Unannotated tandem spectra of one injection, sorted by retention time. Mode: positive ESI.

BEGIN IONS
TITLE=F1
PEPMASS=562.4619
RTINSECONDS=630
187.1498 34
188.1179 37
207.1206 26
209.1345 31
221.1383 38
227.1808 41
227.2198 30
231.2116 26
243.2171 29
246.0386 36
251.0416 54
254.1784 34
261.2238 30
280.2681 38
282.2781 74
285.2544 37
308.2896 54
310.3077 54
321.2651 37
353.3223 26
362.2127 30
365.3202 33
395.3271 43
396.3662 27
434.2867 64
451.3026 100
458.3679 38
461.4483 32
466.4047 29
490.3644 28
521.3878 38
541.4110 29
542.4158 60
558.6948 27
559.5099 42
560.3967 31
END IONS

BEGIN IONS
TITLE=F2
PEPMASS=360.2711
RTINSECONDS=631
178.0739 2
215.0942 2
223.1451 2
231.0903 3
265.1929 1
279.0828 1
289.8784 1
302.1982 2
302.2453 1
319.2320 2
343.2400 1
344.3361 2
358.3091 12
358.3849 2
360.2712 100
END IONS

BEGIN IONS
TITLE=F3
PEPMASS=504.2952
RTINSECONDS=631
136.0223 9
167.9937 100
168.9925 20
175.1470 9
189.1624 9
193.1581 12
201.0097 10
208.1834 15
221.1346 10
234.1490 10
238.1034 11
241.1882 10
245.2261 23
246.2268 11
259.2612 10
263.2313 13
281.1933 10
282.3487 9
284.2938 21
320.2138 9
323.2382 9
334.2486 10
335.2497 9
337.2515 14
338.2537 28
345.2486 14
352.8208 12
408.4131 11
414.3773 13
429.2740 11
434.2542 9
487.3377 10
489.4774 10
501.4149 19
502.4381 53
504.2940 14
END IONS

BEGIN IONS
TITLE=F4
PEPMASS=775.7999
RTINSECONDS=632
284.2940 14
326.3416 7
368.3876 100
369.3922 30
408.4192 61
409.4222 18
693.9914 8
END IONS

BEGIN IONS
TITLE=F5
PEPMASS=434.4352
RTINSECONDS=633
167.9967 9
175.1444 21
184.1693 12
197.0587 11
209.1924 12
219.2062 10
233.2184 9
246.2446 10
254.2497 9
259.2379 9
261.2578 11
267.2455 10
267.2923 9
275.2732 9
280.2696 9
281.2712 9
288.2753 21
289.2849 10
294.2910 10
295.2943 17
297.2497 13
308.2890 9
331.3038 9
338.2910 9
350.3276 10
352.3521 22
352.3825 13
353.3565 11
365.3481 9
378.3667 16
393.3893 9
414.3133 12
415.3446 11
431.3925 10
432.4174 67
434.4393 100
END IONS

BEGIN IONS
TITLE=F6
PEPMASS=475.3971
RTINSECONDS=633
167.9921 3
168.9918 3
175.1463 3
176.0631 4
189.0701 4
195.1142 4
199.1447 4
201.1333 3
215.1415 3
220.1320 3
237.1646 4
255.2159 4
257.1698 3
261.2570 3
267.2150 5
285.2530 3
285.2974 6
291.3058 3
300.2683 3
305.2241 3
306.2344 3
307.2407 4
314.2843 3
315.2965 5
361.3320 4
366.3721 5
367.3809 4
368.3920 4
424.4042 4
425.4126 5
427.4208 3
472.3657 10
472.4945 3
473.3760 46
473.4853 4
475.3954 100
END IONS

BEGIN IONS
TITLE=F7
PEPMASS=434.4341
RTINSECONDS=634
167.9907 14
175.1498 10
225.1369 10
237.1607 10
241.1919 8
242.1935 11
247.2428 12
251.1841 9
259.2412 10
261.2580 10
266.1866 12
271.2689 9
277.2866 11
283.2036 11
284.2947 13
293.2455 9
296.2031 9
297.2570 9
302.1043 14
304.3104 18
336.1819 12
350.3352 21
351.3380 8
354.2811 9
364.3535 15
378.3716 10
379.2717 8
385.3779 19
387.3931 9
414.3152 21
419.3767 9
431.4048 14
432.2603 12
432.3630 30
432.4208 70
434.4377 100
END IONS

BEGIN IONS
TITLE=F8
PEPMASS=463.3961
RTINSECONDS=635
168.0183 5
175.1467 5
191.1785 14
193.1948 6
199.1422 5
201.0011 5
219.2070 5
231.2123 7
247.2518 6
257.2326 8
269.1853 5
273.2300 5
275.2727 6
279.2141 4
285.0033 4
289.2884 8
296.2003 4
302.2950 5
305.3116 5
311.2953 6
315.3007 4
328.2987 5
330.3223 4
336.3248 5
349.3261 5
355.3348 4
357.3560 5
371.3660 5
382.3205 4
386.3527 5
411.3988 10
413.4227 10
460.3627 13
460.4950 4
461.3864 57
463.3968 100
END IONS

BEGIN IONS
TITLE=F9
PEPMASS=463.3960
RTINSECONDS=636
175.1447 3
191.1804 9
192.1798 7
193.1934 4
197.1284 4
203.1466 5
203.1884 3
219.2065 11
220.1144 4
225.1636 4
231.2145 6
233.2247 5
243.2234 3
255.2125 5
259.2493 4
271.1505 3
271.2069 6
273.2650 5
276.2789 3
287.2728 8
296.2037 5
311.2935 8
317.3235 6
329.3178 4
339.2690 4
343.3237 3
364.3719 4
413.4182 8
414.4287 6
445.3769 6
447.4050 3
448.3002 4
460.3737 8
461.2502 3
461.3814 46
463.3968 100
END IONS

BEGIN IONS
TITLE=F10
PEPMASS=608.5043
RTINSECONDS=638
173.1329 35
174.1375 6
185.1342 7
190.0350 6
255.2111 16
259.2394 9
270.2268 5
282.1897 6
306.2731 8
308.2947 84
309.2948 10
310.2301 6
310.3111 100
311.3182 30
320.3000 7
324.2857 9
326.3043 40
327.3056 12
334.1603 10
361.1730 6
361.2933 5
362.3332 7
364.3631 6
367.3133 9
381.3739 5
383.1447 6
423.3406 6
439.1932 7
440.2116 8
443.2594 8
454.4097 5
469.4190 6
495.2664 31
496.2669 14
606.5236 7
606.5635 8
END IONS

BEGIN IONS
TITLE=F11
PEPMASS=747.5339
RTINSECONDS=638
184.0715 12
187.0778 20
198.1420 12
201.1678 13
224.0907 10
225.0890 49
251.1046 32
252.1077 12
265.1248 11
266.1236 12
270.2297 10
280.1334 15
294.2856 10
327.3510 10
361.2133 11
374.2270 14
383.2024 12
384.3297 10
439.2127 16
572.4299 11
577.5484 22
579.3519 18
580.3560 13
593.3729 14
605.5380 11
607.3903 12
635.4018 12
690.9714 11
691.4825 100
692.4842 26
708.0037 27
733.5188 13
734.5414 11
744.5181 11
745.5068 20
747.5318 25
END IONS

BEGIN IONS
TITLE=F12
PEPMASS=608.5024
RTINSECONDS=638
173.1351 19
180.1627 6
187.0417 6
231.2075 6
232.1312 7
255.2150 9
257.2313 7
272.0168 9
276.2650 7
285.0095 6
285.2200 6
299.2649 10
301.1769 7
308.2962 74
310.3092 100
310.3444 9
311.3245 16
312.3171 6
326.3067 41
327.1904 11
327.2899 6
334.1808 6
357.2873 6
391.2932 7
423.3682 7
443.2528 15
443.3661 7
444.2589 9
466.4015 7
467.2333 7
491.4494 6
495.2726 10
499.4859 6
589.5126 7
593.3769 15
606.5952 7
END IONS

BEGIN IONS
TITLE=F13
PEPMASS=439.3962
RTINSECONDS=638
183.1195 13
195.1363 16
203.0370 12
204.1847 14
219.2110 15
221.2281 20
234.1863 10
234.2325 11
235.2410 24
236.1583 12
237.1650 15
240.1773 12
249.2633 13
255.1805 15
271.2064 14
272.2450 13
281.1670 11
290.2950 12
295.3467 12
299.1306 12
317.3280 11
328.2184 12
330.2869 10
335.3304 12
353.2797 12
360.2272 17
362.2431 25
368.1988 11
387.3982 16
388.4050 26
422.4883 11
436.3937 65
437.2338 14
437.3853 100
437.4611 11
439.3967 89
END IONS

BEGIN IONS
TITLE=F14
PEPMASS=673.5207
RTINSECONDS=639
176.1528 5
177.0880 100
193.1190 23
209.1541 5
210.1579 5
222.0952 5
249.1465 6
265.1762 30
266.1796 11
267.2865 5
281.2036 4
289.2030 4
337.2359 81
338.2314 11
353.2603 8
425.3168 11
497.3777 34
498.3792 9
555.4568 4
563.3406 4
670.5710 6
671.4069 5
671.9393 5
END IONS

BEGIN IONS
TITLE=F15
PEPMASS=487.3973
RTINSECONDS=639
167.9877 5
175.0586 6
177.0783 6
189.0651 8
189.0912 6
194.1153 8
197.1357 6
199.1512 7
203.0905 13
205.1939 9
215.0274 6
221.1285 6
244.1236 6
259.1474 5
284.2962 18
287.1778 5
290.0495 6
298.3082 10
307.2469 6
313.2866 5
360.2183 6
366.3752 15
395.3690 6
403.2795 43
404.2803 22
408.8297 6
414.3772 5
428.4471 8
432.2621 6
451.4314 6
469.3801 10
484.3649 7
484.4005 6
485.3782 75
485.4730 13
487.4005 100
END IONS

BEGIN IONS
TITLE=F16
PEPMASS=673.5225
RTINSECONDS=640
177.0869 100
193.1183 36
194.1224 19
209.1496 8
216.0513 9
221.1339 9
250.2172 10
260.1996 9
265.1820 60
265.2354 19
266.1760 11
267.2075 8
268.2094 13
310.3057 8
328.0883 9
337.2340 95
338.2406 21
353.2671 18
353.3201 11
354.2745 8
355.2403 9
361.2579 9
362.3399 16
363.3296 13
413.2559 8
425.3215 15
426.3197 13
440.2978 10
489.2832 9
497.3804 12
513.2559 8
605.5208 9
670.4268 9
670.5042 14
671.4873 11
671.5588 12
END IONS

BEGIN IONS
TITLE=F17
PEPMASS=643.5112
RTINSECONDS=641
177.0905 100
178.0988 5
183.0805 6
193.1203 64
193.2026 5
225.0383 4
227.1108 4
257.2308 7
263.1563 5
265.1788 10
266.1836 8
269.1404 4
269.2264 5
289.2113 6
301.1760 7
302.1802 4
308.2875 6
330.1966 5
337.2327 80
338.2422 17
353.2695 9
355.2512 5
356.2532 8
362.2512 5
364.3719 4
365.3548 5
374.2690 5
450.2471 4
468.3282 4
497.3808 56
498.3864 8
499.3838 6
505.3241 5
573.3774 5
641.4419 7
641.5345 6
END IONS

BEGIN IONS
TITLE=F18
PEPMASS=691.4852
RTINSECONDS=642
177.0862 10
185.1336 7
193.2077 7
205.1067 10
205.1749 10
207.1195 8
221.0784 9
249.2082 9
251.0517 11
280.1703 9
295.2394 7
310.2787 9
325.3060 9
327.0739 12
362.3445 18
364.3644 9
373.3564 9
424.1339 24
439.1992 21
440.2170 9
453.2146 44
494.9203 9
539.1936 8
551.5079 35
552.5114 23
553.5046 8
565.3429 68
566.3448 45
575.4846 11
579.3528 10
608.4425 9
632.5494 8
674.5411 8
677.4243 9
689.5361 29
691.4843 100
END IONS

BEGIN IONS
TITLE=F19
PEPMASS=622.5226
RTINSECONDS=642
175.1492 5
189.1673 5
193.1203 5
197.1780 9
198.1874 6
205.1237 5
210.1810 5
211.1841 5
216.0215 6
247.2410 6
251.0758 5
253.1375 6
254.2458 7
256.2242 8
257.2285 20
267.2177 6
273.2348 7
285.2230 5
297.2687 6
299.2074 5
306.2896 7
308.2948 100
309.2969 53
310.3091 6
312.3319 6
321.2236 6
338.3329 6
363.3419 5
389.3127 8
394.3039 5
456.3393 5
467.3130 6
552.5255 6
575.4838 5
620.2264 5
620.4494 5
END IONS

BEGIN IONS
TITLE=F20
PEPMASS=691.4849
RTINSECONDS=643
244.0211 8
251.1051 9
252.0462 10
257.0922 13
275.0678 14
285.1875 8
285.2645 8
311.2011 8
313.3408 12
327.0828 31
347.1855 13
376.1893 11
392.3995 14
412.3141 10
424.1395 23
428.3368 9
438.3552 8
439.2104 20
440.2002 17
453.2166 57
454.2255 19
542.4242 13
551.5075 64
551.6013 15
552.4994 27
552.5367 19
565.3447 54
566.3558 39
576.3537 10
579.3574 53
581.3710 11
604.5065 10
676.5064 11
688.5203 9
689.5333 18
691.4859 100
END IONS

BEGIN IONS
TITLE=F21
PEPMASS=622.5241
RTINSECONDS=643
198.1844 6
199.1810 6
210.1823 5
221.1310 7
235.1871 5
237.2473 5
256.2111 5
257.2296 15
259.2414 7
266.1595 5
283.2708 5
292.2237 6
308.2965 100
309.3036 5
310.2935 8
311.1716 6
312.3337 5
335.2185 5
338.3466 15
364.3723 6
365.3622 5
388.3924 5
404.3825 6
429.2874 5
439.3839 5
448.3723 5
457.3795 5
477.3728 5
489.4704 5
511.2429 5
573.5378 5
604.5369 6
619.5984 5
620.3846 5
620.4668 5
620.5356 6
END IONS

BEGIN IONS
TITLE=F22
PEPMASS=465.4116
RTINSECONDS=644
177.1633 9
189.1639 11
191.1762 7
198.0103 5
207.2082 5
217.1593 6
217.1977 16
221.1009 8
233.0852 5
234.0321 5
236.2413 6
240.1856 6
247.2386 10
263.2840 8
275.2689 6
277.2883 6
284.1990 5
289.2864 8
303.2996 20
305.3133 5
321.3066 6
329.3145 6
330.3314 5
332.3445 7
354.2363 7
358.3489 5
413.4152 14
414.4097 5
415.4288 12
436.3976 6
448.4554 6
462.3821 17
462.5016 7
463.2934 6
463.3982 58
465.4131 100
END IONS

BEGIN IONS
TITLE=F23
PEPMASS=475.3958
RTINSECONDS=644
167.0849 4
172.1166 4
191.0849 3
195.1129 6
202.1154 3
203.0885 4
203.1758 3
205.2013 4
215.1804 6
217.1079 4
218.1490 4
218.1975 4
221.2229 3
229.1947 3
232.1884 4
233.2259 5
245.2295 5
255.2138 3
273.2682 4
289.2886 7
311.2411 5
315.3105 4
343.3422 6
365.2910 4
381.3576 3
385.2820 5
395.2409 3
396.3235 3
399.3924 4
423.3974 5
425.4142 7
426.4214 5
427.4377 4
472.3658 4
473.3862 17
475.3974 100
END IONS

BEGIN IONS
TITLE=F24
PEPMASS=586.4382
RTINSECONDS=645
362.1851 6
418.2498 31
419.2539 9
474.3121 100
475.3148 32
476.3144 9
530.3719 23
531.3760 13
END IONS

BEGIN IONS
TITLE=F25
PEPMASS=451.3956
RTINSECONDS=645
178.1884 6
185.1275 5
193.1958 17
197.1258 15
203.1793 10
229.1617 11
257.1895 7
271.3172 8
275.2753 17
283.2011 10
302.2879 13
303.3080 9
309.2732 15
324.2608 11
326.1810 9
331.3337 6
359.3575 8
366.2369 9
366.3709 9
367.2695 8
368.3875 8
377.2611 12
381.3266 17
399.4166 9
401.4067 19
431.3643 13
432.3646 7
433.3960 9
448.3154 14
448.3897 21
448.5009 13
449.3341 27
449.3795 63
451.3999 100
END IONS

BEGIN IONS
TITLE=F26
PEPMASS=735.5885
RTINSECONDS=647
188.0847 10
189.1638 9
220.1762 9
228.1076 10
243.1132 10
251.1114 12
252.1117 10
258.2281 11
279.1343 13
289.0793 14
313.3250 12
319.1698 23
330.2969 11
336.3109 10
338.3293 12
346.3024 10
368.3449 17
369.3465 12
391.2570 100
392.2612 49
396.4216 33
397.4254 11
407.9146 12
428.2234 12
445.3843 10
467.2319 12
513.2689 12
521.3946 52
577.4456 11
607.4316 13
651.5391 10
732.4214 26
732.4894 10
733.5342 12
733.5861 11
735.5806 19
END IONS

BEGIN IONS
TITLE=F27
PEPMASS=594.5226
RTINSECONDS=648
183.1179 11
196.0856 12
217.1944 17
223.0461 18
237.1621 14
247.1993 12
252.2265 10
271.2382 16
284.2931 100
284.3237 11
285.2945 39
286.0331 14
286.2564 21
299.2579 24
308.3059 13
309.2965 13
309.3217 11
310.3052 27
316.2267 12
327.2839 26
338.3414 11
355.3188 23
355.3544 10
356.3009 24
362.3382 18
392.3828 11
396.4178 12
424.3825 12
524.4869 90
525.4875 54
526.5041 19
536.3574 11
552.4299 13
576.3938 14
592.5057 22
594.5297 35
END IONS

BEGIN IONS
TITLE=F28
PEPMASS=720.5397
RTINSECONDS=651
191.1778 5
234.1500 9
260.1260 4
296.1465 4
324.1443 5
325.1483 7
345.2614 4
371.9724 4
382.4032 5
390.3685 5
398.3648 4
434.2610 3
436.2591 10
444.1750 5
451.2819 4
453.2965 4
496.2912 25
497.2945 7
548.3923 11
549.4128 4
565.4266 6
567.4246 6
577.3564 5
579.3781 7
597.5234 4
608.4150 66
609.4230 26
610.4175 7
615.5259 4
657.5345 4
658.5488 5
660.5213 8
705.5027 12
706.5096 7
718.5628 5
720.5402 100
END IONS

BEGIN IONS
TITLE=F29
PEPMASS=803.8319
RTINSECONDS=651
340.3587 10
382.4042 100
383.4091 28
422.4347 67
423.4398 22
END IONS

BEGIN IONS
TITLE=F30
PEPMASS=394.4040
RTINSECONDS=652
170.1518 2
200.1987 2
224.1971 2
226.2285 2
241.1918 2
244.7834 1
266.2863 3
279.0800 1
309.1652 2
312.3300 1
324.3227 1
336.3289 2
340.3633 5
341.3488 2
366.3996 2
392.3280 3
392.3984 2
394.4038 100
END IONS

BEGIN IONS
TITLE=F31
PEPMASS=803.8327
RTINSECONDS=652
308.2926 10
339.1514 5
340.3566 7
341.3570 6
382.4039 100
383.4068 35
414.2558 4
422.4341 57
423.4390 25
424.4291 5
800.5792 6
801.4914 5
END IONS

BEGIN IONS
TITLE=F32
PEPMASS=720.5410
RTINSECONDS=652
173.1293 4
176.0797 4
177.1620 4
197.1335 5
261.1563 6
293.1711 4
308.2991 7
336.2321 5
382.4038 7
419.2768 7
436.2652 4
440.3650 4
464.4294 5
467.4189 5
496.2867 14
497.2847 5
533.3864 4
535.4664 4
548.3992 14
549.3931 9
552.4249 4
566.4131 5
568.3176 4
580.3394 4
608.4185 44
609.4129 21
610.4218 5
657.5430 5
659.5125 4
660.5649 4
663.7051 4
704.5098 4
705.4985 18
706.5110 9
717.5873 4
720.5403 100
END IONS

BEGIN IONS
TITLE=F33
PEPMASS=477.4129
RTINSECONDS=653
177.1829 12
179.1792 8
197.1310 8
216.1766 8
239.1882 7
247.2478 7
271.2410 7
275.2687 6
283.2136 7
285.2261 6
290.2887 7
302.2945 6
311.2213 7
312.2869 6
313.2913 9
343.3268 7
344.3408 7
357.2964 5
357.3445 6
378.2787 8
386.3824 5
394.3396 6
394.3621 6
424.3956 7
426.4115 7
427.4330 15
428.4521 6
429.4442 7
448.3969 6
474.3798 7
474.4216 7
474.4940 9
475.2739 7
475.3947 77
475.4845 6
477.4136 100
END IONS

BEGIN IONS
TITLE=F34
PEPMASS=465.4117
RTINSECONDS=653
191.1766 16
204.1813 10
205.1994 12
206.2437 11
216.1670 8
237.8828 11
290.2958 10
297.2561 10
299.2734 12
303.3072 27
305.3220 12
326.1836 9
329.3281 10
333.3451 11
343.3342 10
344.3808 10
356.3333 10
357.2026 9
357.3465 9
363.3140 10
365.3689 9
381.9800 9
382.3312 8
383.4014 25
393.4005 10
414.4310 9
415.4255 15
416.4611 8
422.4254 10
446.3426 11
461.6852 11
462.3735 96
462.4797 10
463.3181 14
463.3888 100
465.4104 91
END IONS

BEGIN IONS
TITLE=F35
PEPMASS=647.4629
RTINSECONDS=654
177.1678 4
189.1665 4
223.0310 4
225.0907 6
237.0987 5
245.0949 4
251.1043 3
252.1147 4
261.2479 4
265.2205 4
280.2604 3
283.2599 5
291.3354 3
302.1853 3
305.2552 3
308.2815 4
347.1795 16
351.2996 3
364.3550 21
370.0544 3
374.2938 5
377.3289 4
403.2289 6
408.3266 3
441.2950 20
442.2944 12
473.0181 4
485.3966 4
515.4425 3
559.3463 3
591.4116 4
644.2741 4
644.5405 4
644.6044 5
645.4505 3
647.4567 100
END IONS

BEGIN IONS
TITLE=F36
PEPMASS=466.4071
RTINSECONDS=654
167.9935 12
190.1376 14
191.0539 11
191.1763 16
203.1450 12
213.1343 15
215.1504 14
219.2085 18
231.1740 15
233.2183 27
245.2003 19
260.2461 11
287.2691 15
289.2939 22
292.2690 23
297.2163 14
297.2589 12
301.0528 12
303.3088 20
315.3163 20
342.9882 13
347.3393 16
349.1891 16
369.2569 12
382.3194 16
382.4154 12
383.4032 21
415.4183 15
431.3831 15
446.4243 12
447.3977 15
449.4402 14
463.3859 100
464.3916 30
464.4219 92
466.4068 86
END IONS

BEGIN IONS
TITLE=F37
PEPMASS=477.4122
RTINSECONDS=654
167.9914 17
168.9911 7
177.1608 13
183.1215 10
191.1735 6
211.1595 7
217.0889 7
217.1411 8
221.2244 8
241.2037 13
245.1595 12
245.2348 8
259.2396 7
261.2532 7
267.1777 6
275.2723 8
287.2352 6
289.2896 9
299.2795 7
303.2184 6
307.2028 6
311.2764 7
318.3224 6
326.1907 7
329.3174 8
353.3239 6
354.1989 6
354.2860 7
411.3997 6
427.4729 6
437.9390 6
474.4041 9
475.3988 64
475.5113 10
475.6917 7
477.4107 100
END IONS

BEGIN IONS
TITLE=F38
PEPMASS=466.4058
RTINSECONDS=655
167.9951 20
185.0041 16
189.1262 13
203.1840 23
205.1885 25
207.2088 28
219.2106 42
221.2290 45
225.1597 26
231.1736 19
231.2171 26
233.2320 21
238.1098 20
244.2168 18
245.1876 50
259.2091 17
265.1750 27
266.1920 25
274.2304 27
283.2407 20
291.3019 20
293.2210 27
297.2587 19
325.2512 35
339.2708 25
371.3670 22
387.3775 28
388.4007 29
413.4459 23
414.4264 52
415.4380 18
453.3294 18
454.6873 15
463.4019 88
464.3254 21
464.3950 100
END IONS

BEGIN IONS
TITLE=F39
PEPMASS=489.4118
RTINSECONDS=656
189.0805 7
191.1763 9
193.0858 8
207.1282 6
215.1800 9
217.1885 7
219.1759 4
223.1410 8
226.1209 5
229.1902 11
234.1366 9
235.1462 6
241.1635 7
245.2249 7
246.1255 6
257.2254 6
265.1538 10
280.9977 4
285.2193 5
295.2111 6
311.2719 8
320.1982 6
323.2767 6
326.2965 5
345.2597 6
362.9762 6
366.2875 5
376.2971 7
418.2510 4
437.4081 11
441.4472 7
445.2466 5
469.3894 5
486.5232 7
487.3923 51
489.4084 100
END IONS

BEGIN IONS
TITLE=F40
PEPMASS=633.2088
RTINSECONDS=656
175.0164 7
189.0741 7
189.1609 6
201.1666 10
203.1440 6
229.1583 10
245.1296 8
247.2057 6
260.1586 10
265.1936 6
273.0930 7
273.2434 8
299.2395 5
308.3064 10
317.1983 10
326.3091 8
336.3285 8
340.0826 27
341.0787 10
342.0818 8
348.2867 6
351.3056 5
354.1018 36
355.1032 16
396.1458 35
397.1595 6
410.1624 29
421.3242 6
466.2211 100
467.2222 30
513.4054 6
630.4764 13
630.5444 36
631.4724 13
631.5558 7
633.2177 7
END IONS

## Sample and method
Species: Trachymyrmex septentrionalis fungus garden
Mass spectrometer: maXis
Sample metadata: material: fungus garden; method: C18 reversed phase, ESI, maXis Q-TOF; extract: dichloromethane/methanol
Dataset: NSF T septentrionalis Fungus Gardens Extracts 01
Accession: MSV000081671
